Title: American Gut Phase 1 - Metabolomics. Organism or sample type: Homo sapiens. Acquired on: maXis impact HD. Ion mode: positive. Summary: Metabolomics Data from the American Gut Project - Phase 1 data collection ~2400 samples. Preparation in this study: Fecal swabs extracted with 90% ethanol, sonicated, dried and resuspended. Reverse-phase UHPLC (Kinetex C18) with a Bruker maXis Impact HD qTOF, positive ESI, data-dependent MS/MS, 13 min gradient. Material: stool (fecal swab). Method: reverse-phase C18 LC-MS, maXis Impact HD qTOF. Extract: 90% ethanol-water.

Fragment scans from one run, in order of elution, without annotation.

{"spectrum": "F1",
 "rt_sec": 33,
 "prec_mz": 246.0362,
 "mz": [139.106, 145.060, 157.092, 162.060, 184.035, 189.016, 206.080, 212.098, 220.013, 232.996, 242.865, 244.119, 246.035],
 "ab": [47, 83, 56, 83, 103, 71, 42, 59, 69, 49, 66, 44, 1000]}

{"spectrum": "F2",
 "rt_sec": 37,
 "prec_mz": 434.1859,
 "mz": [169.095, 183.127, 214.126, 240.978, 245.064, 256.011, 257.195, 323.157, 355.046, 379.419, 386.958, 416.176, 417.962, 434.188],
 "ab": [151, 74, 151, 80, 164, 96, 84, 84, 84, 100, 103, 71, 68, 1000]}

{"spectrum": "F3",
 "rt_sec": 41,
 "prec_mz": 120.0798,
 "mz": [93.068, 96.994, 103.053, 117.047, 120.080],
 "ab": [18, 30, 76, 25, 1000]}

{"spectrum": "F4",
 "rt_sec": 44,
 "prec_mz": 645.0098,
 "mz": [134.998, 162.888, 194.936, 248.960, 363.797, 430.891, 461.998, 489.005, 493.084, 539.550, 569.211, 572.808, 573.894, 645.009],
 "ab": [557, 590, 410, 524, 426, 344, 360, 328, 393, 377, 344, 360, 328, 1000]}

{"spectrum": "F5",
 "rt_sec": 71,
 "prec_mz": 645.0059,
 "mz": [86.094, 289.948, 318.957, 331.218, 354.860, 369.914, 378.884, 405.964, 414.999, 453.963, 474.206, 477.382, 601.211, 645.012],
 "ab": [500, 306, 347, 319, 611, 319, 514, 472, 361, 292, 555, 569, 403, 1000]}

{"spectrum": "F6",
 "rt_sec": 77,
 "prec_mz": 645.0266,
 "mz": [177.047, 281.075, 313.024, 370.810, 374.942, 427.894, 462.982, 502.984, 548.005, 576.906, 579.065, 605.182, 622.022, 637.653],
 "ab": [583, 778, 778, 750, 639, 833, 778, 639, 694, 889, 1000, 611, 833, 889]}

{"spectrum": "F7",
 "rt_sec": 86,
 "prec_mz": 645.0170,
 "mz": [85.031, 145.054, 215.042, 294.036, 334.713, 350.376, 355.012, 356.107, 388.855, 423.145, 456.456, 482.870, 621.936, 645.019],
 "ab": [533, 507, 373, 373, 533, 387, 320, 667, 507, 320, 333, 413, 387, 1000]}

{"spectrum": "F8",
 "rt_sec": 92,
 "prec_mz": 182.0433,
 "mz": [80.051, 108.957, 109.048, 124.970, 125.052, 136.038, 141.962, 148.981, 159.968, 164.033, 165.041, 170.971, 177.979, 182.044],
 "ab": [60, 48, 43, 36, 46, 97, 67, 46, 118, 1000, 42, 39, 103, 396]}

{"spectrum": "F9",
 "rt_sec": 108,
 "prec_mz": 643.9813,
 "mz": [259.070, 326.035, 359.400, 449.957, 467.297, 499.862, 501.969, 524.853, 532.990, 547.186, 602.012, 622.816, 640.980, 642.266],
 "ab": [489, 465, 651, 605, 489, 605, 511, 465, 1000, 721, 651, 465, 1000, 698]}

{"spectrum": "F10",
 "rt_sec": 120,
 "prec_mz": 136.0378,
 "mz": [80.048, 80.102, 108.044, 136.038],
 "ab": [343, 51, 750, 1000]}

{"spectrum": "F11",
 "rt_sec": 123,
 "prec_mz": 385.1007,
 "mz": [132.065, 165.020, 181.169, 183.087, 239.118, 275.988, 295.109, 323.099, 324.108, 327.984, 332.096, 341.053, 341.112, 367.105],
 "ab": [96, 87, 115, 96, 99, 109, 176, 240, 151, 99, 93, 93, 1000, 93]}

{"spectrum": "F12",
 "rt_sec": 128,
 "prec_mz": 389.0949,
 "mz": [116.975, 146.974, 207.058, 218.945, 235.052, 263.045, 291.041, 297.159, 309.051, 328.060, 369.179, 371.084, 387.186, 389.098],
 "ab": [59, 56, 100, 58, 268, 178, 698, 158, 1000, 81, 77, 232, 382, 715]}

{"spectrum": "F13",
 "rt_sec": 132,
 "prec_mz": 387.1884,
 "mz": [120.069, 142.031, 167.036, 194.078, 200.046, 215.095, 252.123, 297.155, 298.148, 311.098, 339.232, 381.055, 385.227, 387.183],
 "ab": [103, 88, 88, 97, 94, 109, 81, 81, 88, 88, 88, 134, 112, 1000]}

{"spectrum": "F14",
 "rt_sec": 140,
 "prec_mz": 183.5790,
 "mz": [85.065, 97.964, 105.992, 113.963, 123.012, 126.043, 159.962, 161.065, 163.035, 165.088, 170.002, 177.975, 181.024],
 "ab": [320, 165, 454, 268, 330, 1000, 186, 650, 227, 371, 351, 247, 196]}

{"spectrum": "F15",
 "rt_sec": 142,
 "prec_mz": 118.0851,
 "mz": [117.070, 118.086],
 "ab": [199, 1000]}

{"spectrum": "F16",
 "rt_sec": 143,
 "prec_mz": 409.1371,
 "mz": [82.064, 163.145, 196.919, 230.146, 255.094, 273.101, 279.328, 301.090, 319.098, 323.201, 341.118, 371.221, 391.125, 409.132],
 "ab": [76, 65, 58, 105, 79, 74, 63, 67, 67, 101, 60, 91, 281, 1000]}

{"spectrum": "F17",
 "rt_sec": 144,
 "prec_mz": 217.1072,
 "mz": [132.020, 140.067, 152.077, 155.939, 192.999, 193.049, 201.028, 215.126, 217.105],
 "ab": [55, 107, 52, 104, 66, 71, 74, 104, 1000]}

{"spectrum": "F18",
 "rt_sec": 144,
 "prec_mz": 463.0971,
 "mz": [250.904, 260.093, 261.060, 292.043, 294.062, 296.061, 305.056, 337.049, 338.058, 409.069, 427.078, 428.078, 445.086, 463.100],
 "ab": [58, 60, 53, 75, 151, 93, 57, 97, 58, 54, 66, 112, 356, 1000]}

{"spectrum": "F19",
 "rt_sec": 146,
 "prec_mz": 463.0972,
 "mz": [112.026, 164.032, 278.057, 294.057, 296.071, 399.054, 409.062, 427.078, 445.088, 446.090, 447.085, 461.105, 461.245, 463.098],
 "ab": [58, 121, 96, 69, 66, 67, 92, 142, 220, 127, 87, 64, 82, 1000]}

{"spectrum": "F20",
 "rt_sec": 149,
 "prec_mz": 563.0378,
 "mz": [250.008, 267.100, 293.013, 293.114, 294.013, 295.011, 297.055, 311.021, 319.083, 346.003, 350.187, 363.011, 390.056, 464.677],
 "ab": [37, 36, 1000, 34, 203, 36, 39, 109, 36, 35, 51, 56, 36, 45]}

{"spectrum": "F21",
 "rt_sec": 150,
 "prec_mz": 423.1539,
 "mz": [84.080, 86.100, 164.030, 211.085, 259.085, 305.134, 312.840, 363.163, 364.168, 377.085, 405.145, 407.119, 421.169, 423.155],
 "ab": [29, 40, 30, 28, 31, 27, 30, 166, 50, 28, 58, 59, 1000, 366]}

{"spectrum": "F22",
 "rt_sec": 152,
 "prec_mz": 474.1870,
 "mz": [111.043, 182.062, 255.076, 276.951, 283.072, 284.074, 301.080, 301.297, 302.078, 303.085, 319.092, 320.090, 459.081, 474.183],
 "ab": [58, 58, 164, 53, 193, 67, 329, 69, 53, 54, 1000, 148, 69, 173]}

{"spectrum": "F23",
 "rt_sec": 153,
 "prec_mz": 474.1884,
 "mz": [83.024, 194.131, 197.055, 255.069, 283.069, 301.075, 307.169, 318.120, 319.090, 320.097, 374.903, 377.025, 453.911, 474.185],
 "ab": [58, 87, 58, 60, 216, 200, 71, 71, 1000, 238, 62, 82, 78, 74]}

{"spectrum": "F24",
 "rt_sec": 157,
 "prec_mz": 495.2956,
 "mz": [213.095, 225.088, 226.091, 240.121, 251.066, 254.089, 271.092, 350.166, 421.211, 452.249, 466.271, 467.279, 478.282, 495.294],
 "ab": [48, 224, 40, 41, 58, 50, 48, 51, 52, 137, 222, 42, 40, 1000]}

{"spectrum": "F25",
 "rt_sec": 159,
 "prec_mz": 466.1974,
 "mz": [173.132, 250.045, 255.109, 317.116, 317.780, 345.140, 386.164, 386.952, 387.011, 407.188, 432.082, 433.917, 442.072, 466.199],
 "ab": [82, 88, 110, 122, 72, 85, 82, 68, 112, 510, 75, 85, 72, 1000]}

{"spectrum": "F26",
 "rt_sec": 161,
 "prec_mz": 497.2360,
 "mz": [112.108, 155.120, 165.020, 213.089, 221.039, 225.090, 253.086, 271.099, 297.290, 421.206, 466.259, 478.267, 495.296, 497.237],
 "ab": [30, 55, 25, 37, 27, 44, 45, 39, 27, 48, 132, 59, 1000, 408]}

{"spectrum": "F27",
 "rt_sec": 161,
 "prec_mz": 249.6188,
 "mz": [119.047, 152.057, 163.027, 183.080, 202.926, 205.093, 211.085, 225.085, 226.090, 227.109, 227.145, 228.114, 233.072, 237.054],
 "ab": [333, 363, 481, 441, 333, 589, 343, 657, 657, 1000, 343, 490, 638, 432]}

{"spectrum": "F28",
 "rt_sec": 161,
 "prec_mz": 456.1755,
 "mz": [89.060, 133.084, 138.098, 175.095, 177.112, 221.138, 265.161, 299.096, 317.108, 321.106, 371.225, 394.812, 415.255, 456.182],
 "ab": [1000, 951, 46, 64, 415, 285, 76, 63, 66, 51, 87, 65, 46, 66]}

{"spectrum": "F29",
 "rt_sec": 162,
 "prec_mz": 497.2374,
 "mz": [100.077, 225.092, 253.084, 319.055, 421.211, 422.213, 437.230, 438.243, 452.249, 466.271, 494.278, 495.240, 495.294, 497.234],
 "ab": [38, 61, 41, 29, 49, 37, 78, 51, 57, 87, 41, 644, 1000, 242]}

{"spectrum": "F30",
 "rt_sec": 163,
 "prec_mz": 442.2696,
 "mz": [87.048, 121.027, 149.059, 204.180, 205.138, 206.116, 207.116, 220.135, 265.059, 304.010, 384.886, 425.238, 427.252, 442.266],
 "ab": [76, 70, 182, 61, 105, 624, 84, 124, 76, 63, 68, 110, 78, 1000]}

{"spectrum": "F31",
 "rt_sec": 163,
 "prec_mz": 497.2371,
 "mz": [155.118, 225.093, 421.212, 437.237, 438.244, 452.251, 466.270, 467.274, 468.278, 478.268, 494.159, 495.242, 495.296, 497.238],
 "ab": [20, 21, 15, 102, 39, 19, 44, 14, 13, 26, 13, 1000, 314, 122]}

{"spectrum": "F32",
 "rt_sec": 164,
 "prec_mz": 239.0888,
 "mz": [121.099, 134.037, 134.104, 165.044, 217.039, 221.129, 239.088],
 "ab": [84, 90, 72, 84, 118, 87, 1000]}

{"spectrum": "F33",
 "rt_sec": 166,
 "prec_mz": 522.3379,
 "mz": [87.044, 89.059, 133.085, 175.096, 177.111, 221.136, 265.161, 309.188, 459.282, 503.306, 504.310, 505.312, 520.333, 522.336],
 "ab": [32, 485, 500, 34, 198, 60, 41, 27, 33, 1000, 204, 80, 950, 50]}

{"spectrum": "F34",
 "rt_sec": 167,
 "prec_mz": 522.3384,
 "mz": [87.043, 89.059, 90.063, 133.085, 177.112, 221.138, 265.164, 309.190, 459.277, 503.306, 504.308, 505.315, 520.332, 522.336],
 "ab": [25, 467, 26, 482, 167, 40, 33, 41, 36, 1000, 207, 44, 916, 53]}

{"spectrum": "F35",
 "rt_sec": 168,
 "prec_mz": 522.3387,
 "mz": [87.044, 89.059, 133.085, 134.089, 177.111, 221.136, 265.159, 309.193, 459.274, 503.306, 504.308, 505.310, 520.332, 522.332],
 "ab": [43, 496, 615, 35, 245, 68, 48, 57, 46, 1000, 214, 39, 936, 78]}

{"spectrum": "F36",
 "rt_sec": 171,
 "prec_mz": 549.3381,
 "mz": [89.059, 103.037, 131.070, 133.085, 134.090, 175.094, 177.111, 221.138, 265.165, 309.192, 397.242, 503.301, 547.333, 549.335],
 "ab": [716, 59, 70, 1000, 80, 56, 628, 104, 94, 99, 60, 70, 938, 101]}

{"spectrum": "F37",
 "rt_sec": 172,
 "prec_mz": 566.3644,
 "mz": [87.043, 89.059, 133.085, 134.088, 177.110, 221.137, 265.162, 283.174, 503.309, 547.332, 548.334, 549.341, 564.360, 566.365],
 "ab": [20, 252, 268, 18, 100, 52, 16, 16, 17, 627, 172, 48, 1000, 57]}

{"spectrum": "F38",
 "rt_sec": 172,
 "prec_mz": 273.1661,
 "mz": [79.055, 133.084, 141.069, 155.111, 156.015, 161.094, 189.993, 227.057, 232.074, 248.124, 254.079, 257.156, 271.034, 273.167],
 "ab": [88, 76, 115, 70, 88, 97, 70, 67, 82, 139, 58, 64, 97, 1000]}

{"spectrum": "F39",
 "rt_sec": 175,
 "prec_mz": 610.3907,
 "mz": [89.059, 90.062, 133.085, 134.089, 175.096, 177.112, 221.137, 265.164, 309.188, 591.359, 592.362, 593.361, 608.385, 610.392],
 "ab": [210, 17, 246, 16, 16, 95, 36, 17, 15, 449, 119, 22, 1000, 76]}

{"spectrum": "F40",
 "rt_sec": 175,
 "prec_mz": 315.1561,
 "mz": [89.060, 133.082, 134.086, 161.061, 189.040, 196.083, 207.055, 231.053, 239.006, 240.121, 251.082, 265.090, 294.143, 315.154],
 "ab": [351, 102, 49, 101, 72, 101, 197, 79, 52, 101, 111, 52, 72, 1000]}

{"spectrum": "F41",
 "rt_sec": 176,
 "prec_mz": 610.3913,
 "mz": [87.045, 89.059, 90.062, 133.085, 177.111, 221.137, 265.162, 309.193, 397.238, 591.359, 592.363, 593.365, 608.386, 610.391],
 "ab": [28, 209, 11, 207, 98, 22, 11, 11, 12, 392, 125, 42, 1000, 60]}

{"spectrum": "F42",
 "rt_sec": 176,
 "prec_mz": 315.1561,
 "mz": [89.058, 144.077, 155.104, 166.086, 177.110, 188.097, 188.114, 212.075, 240.111, 251.078, 259.084, 283.054, 293.139, 315.156],
 "ab": [153, 90, 72, 100, 78, 119, 91, 93, 97, 119, 78, 74, 186, 1000]}

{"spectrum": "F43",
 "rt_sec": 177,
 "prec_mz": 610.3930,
 "mz": [89.059, 131.071, 133.084, 134.090, 175.093, 177.112, 178.118, 221.138, 503.315, 591.358, 592.360, 593.361, 608.384, 610.396],
 "ab": [240, 23, 225, 24, 16, 67, 16, 29, 25, 404, 127, 41, 1000, 50]}

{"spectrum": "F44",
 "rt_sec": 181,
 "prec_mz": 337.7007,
 "mz": [89.057, 102.066, 133.085, 163.029, 166.090, 183.079, 188.102, 207.055, 232.132, 233.070, 251.092, 315.179, 319.103, 329.196],
 "ab": [1000, 200, 1000, 229, 712, 194, 629, 206, 229, 341, 235, 188, 206, 423]}

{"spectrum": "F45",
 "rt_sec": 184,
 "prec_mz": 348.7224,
 "mz": [80.055, 89.058, 124.079, 133.084, 146.095, 155.099, 164.105, 177.111, 199.127, 210.115, 221.138, 243.153, 340.211, 340.712],
 "ab": [144, 1000, 181, 911, 130, 128, 153, 590, 215, 123, 262, 116, 127, 186]}

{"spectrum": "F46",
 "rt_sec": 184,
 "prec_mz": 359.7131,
 "mz": [89.060, 107.068, 133.083, 144.074, 166.090, 177.111, 188.102, 210.112, 221.140, 232.126, 283.173, 340.715, 349.718, 351.704],
 "ab": [1000, 144, 560, 208, 424, 217, 483, 114, 223, 118, 125, 162, 116, 302]}

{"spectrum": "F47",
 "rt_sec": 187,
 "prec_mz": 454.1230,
 "mz": [136.044, 184.072, 198.113, 319.096, 393.139, 400.093, 418.103, 419.110, 421.137, 436.115, 437.113, 439.148, 440.155, 454.123],
 "ab": [114, 114, 120, 281, 141, 118, 339, 244, 246, 837, 159, 329, 112, 1000]}

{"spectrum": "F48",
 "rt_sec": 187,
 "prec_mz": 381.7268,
 "mz": [89.059, 133.085, 134.090, 144.077, 166.090, 177.113, 188.102, 199.127, 221.135, 232.131, 243.151, 251.076, 362.728, 373.214],
 "ab": [1000, 877, 270, 275, 472, 218, 334, 166, 192, 305, 163, 132, 186, 336]}

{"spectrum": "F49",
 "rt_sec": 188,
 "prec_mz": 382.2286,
 "mz": [89.058, 133.086, 144.074, 154.125, 164.100, 166.090, 177.111, 188.102, 210.116, 232.128, 295.941, 362.723, 373.220, 373.712],
 "ab": [1000, 665, 543, 124, 145, 549, 541, 402, 431, 376, 133, 208, 708, 283]}

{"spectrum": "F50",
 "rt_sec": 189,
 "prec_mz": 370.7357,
 "mz": [80.056, 87.044, 89.057, 131.068, 133.084, 155.100, 173.065, 177.112, 199.126, 283.175, 286.962, 307.708, 308.190, 340.214],
 "ab": [94, 117, 686, 96, 1000, 181, 89, 312, 275, 92, 94, 129, 103, 200]}

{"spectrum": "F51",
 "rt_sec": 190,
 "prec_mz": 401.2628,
 "mz": [89.058, 102.068, 133.085, 155.097, 177.109, 188.104, 210.112, 221.138, 265.164, 384.236, 384.740, 392.755, 399.158, 399.208],
 "ab": [1000, 158, 745, 149, 414, 168, 163, 298, 192, 624, 234, 213, 151, 147]}

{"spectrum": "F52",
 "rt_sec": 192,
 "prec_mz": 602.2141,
 "mz": [299.108, 319.124, 334.152, 362.146, 379.151, 393.168, 394.169, 408.160, 421.164, 422.173, 439.174, 440.179, 507.176, 602.215],
 "ab": [66, 49, 84, 106, 45, 318, 68, 71, 146, 53, 1000, 250, 52, 519]}

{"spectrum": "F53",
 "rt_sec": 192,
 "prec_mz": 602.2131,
 "mz": [334.151, 335.160, 362.144, 391.147, 393.168, 394.173, 421.159, 423.176, 437.159, 438.171, 439.172, 440.174, 441.197, 602.215],
 "ab": [123, 52, 61, 70, 365, 107, 88, 54, 46, 104, 1000, 344, 48, 517]}

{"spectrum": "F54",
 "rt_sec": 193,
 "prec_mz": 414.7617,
 "mz": [89.059, 124.079, 133.085, 134.087, 155.098, 177.110, 188.104, 199.129, 210.116, 221.138, 243.151, 265.163, 406.246, 413.207],
 "ab": [903, 133, 1000, 86, 294, 423, 121, 360, 166, 223, 158, 156, 356, 219]}

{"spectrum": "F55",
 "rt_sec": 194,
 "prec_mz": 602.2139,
 "mz": [148.003, 334.156, 335.156, 362.153, 375.160, 378.137, 393.167, 394.167, 421.160, 438.159, 439.172, 440.175, 441.176, 602.212],
 "ab": [70, 160, 78, 47, 49, 54, 356, 89, 147, 124, 1000, 218, 78, 268]}

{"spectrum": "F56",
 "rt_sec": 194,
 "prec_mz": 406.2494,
 "mz": [80.054, 87.043, 89.059, 102.068, 103.036, 124.081, 133.084, 144.075, 146.094, 155.097, 177.109, 221.140, 265.163, 403.711],
 "ab": [426, 162, 1000, 184, 164, 352, 996, 108, 173, 311, 549, 162, 108, 97]}

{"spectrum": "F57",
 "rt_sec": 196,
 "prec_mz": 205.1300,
 "mz": [100.076, 132.066, 141.976, 154.941, 157.099, 160.951, 178.119, 195.087, 197.133, 205.128],
 "ab": [50, 58, 32, 42, 50, 62, 108, 48, 52, 1000]}

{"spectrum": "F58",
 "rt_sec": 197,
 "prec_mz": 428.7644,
 "mz": [80.056, 87.044, 89.058, 124.082, 133.087, 142.090, 146.089, 155.101, 177.114, 199.123, 219.126, 221.136, 309.183, 362.221],
 "ab": [124, 115, 1000, 213, 611, 89, 99, 136, 329, 300, 85, 451, 91, 92]}

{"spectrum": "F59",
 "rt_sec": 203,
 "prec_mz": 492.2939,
 "mz": [89.059, 124.080, 133.085, 166.091, 177.112, 188.104, 193.048, 199.125, 232.129, 473.292, 475.225, 480.804, 481.814, 483.277],
 "ab": [1000, 198, 465, 158, 624, 173, 504, 241, 194, 164, 170, 322, 170, 341]}

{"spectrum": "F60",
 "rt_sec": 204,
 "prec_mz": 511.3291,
 "mz": [89.058, 133.085, 144.075, 177.112, 188.105, 221.137, 265.166, 276.155, 494.299, 494.812, 502.817, 503.319, 505.295, 511.329],
 "ab": [708, 1000, 236, 548, 246, 395, 256, 246, 246, 270, 801, 557, 351, 261]}

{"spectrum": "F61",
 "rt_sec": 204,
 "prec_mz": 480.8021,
 "mz": [89.058, 133.084, 156.106, 161.137, 166.090, 177.110, 186.130, 199.128, 221.139, 265.167, 397.242, 410.860, 456.022, 472.291],
 "ab": [1000, 659, 167, 174, 181, 799, 154, 140, 314, 358, 252, 140, 154, 270]}

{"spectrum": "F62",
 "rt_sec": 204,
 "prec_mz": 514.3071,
 "mz": [80.055, 89.058, 133.084, 144.077, 177.111, 243.151, 254.140, 265.166, 502.819, 503.317, 503.817, 505.294, 505.795, 514.299],
 "ab": [152, 760, 1000, 127, 364, 116, 140, 153, 188, 195, 129, 509, 218, 194]}

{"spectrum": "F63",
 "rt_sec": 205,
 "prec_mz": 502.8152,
 "mz": [80.055, 87.042, 89.059, 133.084, 134.088, 177.112, 188.104, 199.123, 221.138, 243.151, 254.138, 265.162, 494.302, 501.244],
 "ab": [58, 75, 839, 1000, 63, 336, 96, 245, 331, 203, 59, 97, 161, 69]}

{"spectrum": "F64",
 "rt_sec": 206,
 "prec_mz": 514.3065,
 "mz": [89.059, 102.067, 124.081, 133.085, 155.100, 177.110, 188.103, 221.134, 254.144, 502.814, 503.816, 505.293, 505.798, 506.298],
 "ab": [1000, 180, 154, 755, 139, 397, 145, 154, 130, 134, 180, 455, 308, 148]}

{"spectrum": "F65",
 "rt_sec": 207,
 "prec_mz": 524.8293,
 "mz": [87.043, 89.059, 107.067, 124.077, 133.085, 177.111, 199.128, 221.140, 243.148, 265.163, 295.694, 309.190, 516.314, 524.832],
 "ab": [115, 549, 103, 97, 1000, 770, 195, 281, 115, 123, 95, 127, 108, 128]}

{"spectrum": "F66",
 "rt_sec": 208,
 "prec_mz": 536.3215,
 "mz": [89.059, 102.068, 133.085, 155.096, 177.113, 193.048, 199.126, 221.138, 232.125, 516.310, 519.239, 525.331, 527.307, 533.346],
 "ab": [1000, 206, 854, 140, 560, 476, 199, 186, 128, 133, 176, 137, 218, 136]}

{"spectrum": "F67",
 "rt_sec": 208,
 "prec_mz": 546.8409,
 "mz": [87.042, 89.059, 133.084, 155.099, 166.089, 177.107, 199.126, 221.139, 243.152, 265.164, 283.170, 538.326, 545.282, 546.837],
 "ab": [137, 1000, 889, 108, 121, 340, 166, 433, 154, 146, 117, 190, 183, 146]}

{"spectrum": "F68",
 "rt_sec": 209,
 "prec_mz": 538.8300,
 "mz": [80.054, 89.059, 124.080, 133.085, 155.101, 175.094, 177.111, 193.050, 199.115, 221.137, 239.146, 243.150, 265.163, 531.828],
 "ab": [135, 776, 184, 1000, 151, 131, 872, 262, 96, 299, 101, 154, 132, 120]}

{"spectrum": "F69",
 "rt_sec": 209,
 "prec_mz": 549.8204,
 "mz": [89.059, 102.070, 133.085, 144.074, 155.099, 175.094, 177.112, 199.125, 210.120, 221.135, 243.154, 538.326, 546.840, 547.339],
 "ab": [1000, 93, 840, 141, 135, 109, 445, 109, 99, 203, 162, 132, 144, 116]}

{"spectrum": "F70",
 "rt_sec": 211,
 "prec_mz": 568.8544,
 "mz": [87.047, 89.059, 133.085, 155.098, 166.088, 177.111, 199.127, 210.115, 221.137, 222.143, 265.166, 560.333, 567.297, 568.853],
 "ab": [124, 839, 1000, 170, 148, 613, 153, 128, 225, 133, 146, 146, 431, 187]}

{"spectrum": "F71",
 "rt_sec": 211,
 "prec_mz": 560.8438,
 "mz": [87.042, 89.059, 133.085, 134.086, 155.097, 177.111, 199.125, 221.137, 239.146, 243.151, 265.165, 549.316, 557.818, 558.342],
 "ab": [247, 991, 1000, 116, 276, 878, 205, 302, 114, 113, 126, 179, 175, 181]}

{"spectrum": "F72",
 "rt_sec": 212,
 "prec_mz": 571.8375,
 "mz": [89.059, 133.084, 177.114, 188.108, 199.125, 210.117, 221.140, 232.127, 243.149, 265.163, 298.164, 560.344, 568.859, 571.833],
 "ab": [982, 1000, 424, 144, 176, 113, 340, 103, 157, 184, 125, 156, 154, 95]}

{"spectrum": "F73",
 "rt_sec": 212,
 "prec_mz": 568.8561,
 "mz": [89.059, 117.092, 124.079, 131.068, 133.085, 144.078, 155.100, 177.112, 178.114, 210.114, 221.142, 232.126, 560.347, 568.857],
 "ab": [938, 147, 138, 183, 1000, 156, 245, 477, 138, 136, 374, 149, 198, 234]}

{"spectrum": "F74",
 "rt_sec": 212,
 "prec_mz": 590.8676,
 "mz": [80.054, 87.043, 89.060, 107.068, 124.080, 133.085, 155.098, 177.111, 199.124, 221.138, 265.165, 283.177, 589.313, 590.867],
 "ab": [132, 321, 1000, 124, 202, 856, 402, 331, 275, 379, 124, 139, 356, 260]}

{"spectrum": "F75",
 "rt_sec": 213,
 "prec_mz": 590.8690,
 "mz": [87.045, 89.059, 102.068, 131.068, 133.085, 155.096, 175.091, 177.112, 193.049, 221.137, 265.170, 309.190, 582.357, 590.872],
 "ab": [134, 1000, 72, 75, 887, 79, 115, 357, 84, 321, 138, 165, 80, 181]}

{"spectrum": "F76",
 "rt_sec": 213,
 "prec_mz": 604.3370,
 "mz": [89.058, 133.085, 144.076, 166.089, 177.107, 210.114, 232.127, 593.348, 593.851, 594.347, 601.329, 601.864, 602.367, 604.336],
 "ab": [177, 374, 161, 156, 129, 153, 117, 222, 229, 170, 215, 497, 431, 1000]}

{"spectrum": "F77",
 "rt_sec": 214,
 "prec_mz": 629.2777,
 "mz": [131.066, 133.085, 169.125, 193.048, 229.984, 253.032, 463.247, 468.548, 612.295, 613.299, 626.348, 626.845, 627.356, 629.277],
 "ab": [75, 120, 100, 104, 69, 65, 125, 76, 69, 67, 1000, 343, 288, 812]}

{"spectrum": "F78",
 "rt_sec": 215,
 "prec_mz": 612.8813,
 "mz": [87.045, 89.058, 133.084, 175.096, 177.112, 188.103, 221.135, 243.149, 265.166, 283.176, 309.192, 609.854, 611.324, 612.880],
 "ab": [271, 558, 1000, 150, 584, 169, 169, 135, 136, 117, 178, 111, 161, 167]}

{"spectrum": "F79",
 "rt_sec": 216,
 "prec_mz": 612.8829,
 "mz": [89.060, 133.084, 134.092, 155.099, 175.097, 177.113, 199.132, 221.143, 232.124, 243.151, 252.167, 309.194, 611.320, 612.881],
 "ab": [1000, 675, 115, 190, 120, 527, 125, 166, 112, 112, 137, 108, 153, 159]}

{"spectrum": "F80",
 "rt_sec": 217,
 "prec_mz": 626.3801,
 "mz": [87.045, 89.060, 133.085, 155.100, 177.110, 193.049, 199.124, 221.141, 276.150, 615.862, 623.031, 623.861, 624.039, 624.371],
 "ab": [103, 462, 403, 92, 445, 115, 110, 91, 117, 86, 1000, 198, 448, 184]}

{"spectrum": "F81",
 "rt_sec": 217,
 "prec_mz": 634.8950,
 "mz": [87.042, 89.060, 124.082, 133.085, 134.089, 177.114, 199.119, 210.114, 221.141, 243.154, 254.139, 626.874, 631.373, 634.901],
 "ab": [273, 704, 168, 1000, 212, 865, 199, 209, 347, 327, 249, 222, 195, 529]}

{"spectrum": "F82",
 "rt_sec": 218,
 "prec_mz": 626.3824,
 "mz": [87.043, 89.059, 133.085, 155.099, 177.111, 221.135, 243.154, 243.940, 393.969, 541.013, 622.028, 623.032, 623.884, 624.030],
 "ab": [77, 420, 327, 87, 180, 114, 91, 62, 68, 118, 117, 1000, 86, 311]}

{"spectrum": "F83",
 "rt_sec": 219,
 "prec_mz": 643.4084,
 "mz": [89.059, 133.085, 177.117, 221.137, 233.116, 283.144, 345.118, 591.312, 634.891, 635.394, 637.376, 637.870, 641.900, 643.413],
 "ab": [853, 1000, 243, 346, 147, 168, 178, 147, 760, 236, 212, 264, 147, 788]}

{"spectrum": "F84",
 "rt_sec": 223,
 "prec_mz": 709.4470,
 "mz": [102.067, 133.085, 144.073, 175.090, 177.106, 178.119, 221.140, 276.141, 434.927, 701.439, 701.953, 703.414, 706.463, 709.441],
 "ab": [231, 675, 205, 198, 593, 149, 194, 164, 164, 328, 231, 287, 235, 1000]}

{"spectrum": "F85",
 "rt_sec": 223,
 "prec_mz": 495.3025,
 "mz": [87.043, 89.059, 102.068, 133.085, 166.089, 168.109, 177.111, 199.123, 210.119, 221.136, 232.127, 254.146, 265.150, 489.962],
 "ab": [272, 873, 189, 1000, 477, 201, 774, 269, 209, 472, 191, 211, 194, 184]}

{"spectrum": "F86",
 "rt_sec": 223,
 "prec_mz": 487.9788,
 "mz": [89.058, 124.081, 133.083, 155.098, 166.091, 175.097, 177.110, 190.120, 209.093, 210.110, 221.135, 265.170, 331.188, 397.256],
 "ab": [723, 135, 1000, 159, 122, 133, 220, 122, 102, 135, 198, 144, 96, 94]}

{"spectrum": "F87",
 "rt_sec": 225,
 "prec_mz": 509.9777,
 "mz": [89.059, 133.085, 134.088, 144.077, 155.102, 166.090, 177.111, 188.102, 221.136, 232.124, 243.149, 254.143, 265.161, 353.225],
 "ab": [606, 1000, 119, 163, 138, 367, 584, 210, 202, 201, 130, 139, 106, 106]}

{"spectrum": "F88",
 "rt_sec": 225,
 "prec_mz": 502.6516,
 "mz": [80.053, 87.042, 89.056, 102.068, 124.081, 133.085, 146.095, 155.101, 177.111, 199.126, 221.138, 223.774, 232.129, 243.153],
 "ab": [210, 314, 302, 294, 199, 1000, 356, 154, 950, 401, 381, 165, 331, 230]}

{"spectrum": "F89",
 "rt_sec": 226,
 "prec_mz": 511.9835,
 "mz": [87.042, 89.058, 102.070, 117.091, 124.082, 133.085, 166.088, 177.110, 188.104, 199.122, 210.120, 221.137, 232.127, 265.162],
 "ab": [170, 847, 195, 179, 229, 1000, 322, 828, 268, 243, 176, 378, 140, 156]}

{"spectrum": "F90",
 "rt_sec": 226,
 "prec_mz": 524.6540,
 "mz": [87.042, 89.059, 133.085, 155.096, 166.093, 177.111, 188.104, 221.137, 222.141, 232.131, 243.153, 254.142, 276.152, 287.171],
 "ab": [186, 1000, 948, 225, 190, 555, 325, 282, 269, 317, 271, 386, 210, 269]}

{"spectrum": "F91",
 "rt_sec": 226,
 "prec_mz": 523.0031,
 "mz": [80.054, 89.059, 124.080, 133.085, 166.089, 168.110, 177.113, 188.100, 210.113, 221.126, 243.154, 265.162, 276.157, 511.656],
 "ab": [273, 1000, 343, 698, 305, 169, 512, 269, 235, 172, 246, 201, 291, 280]}
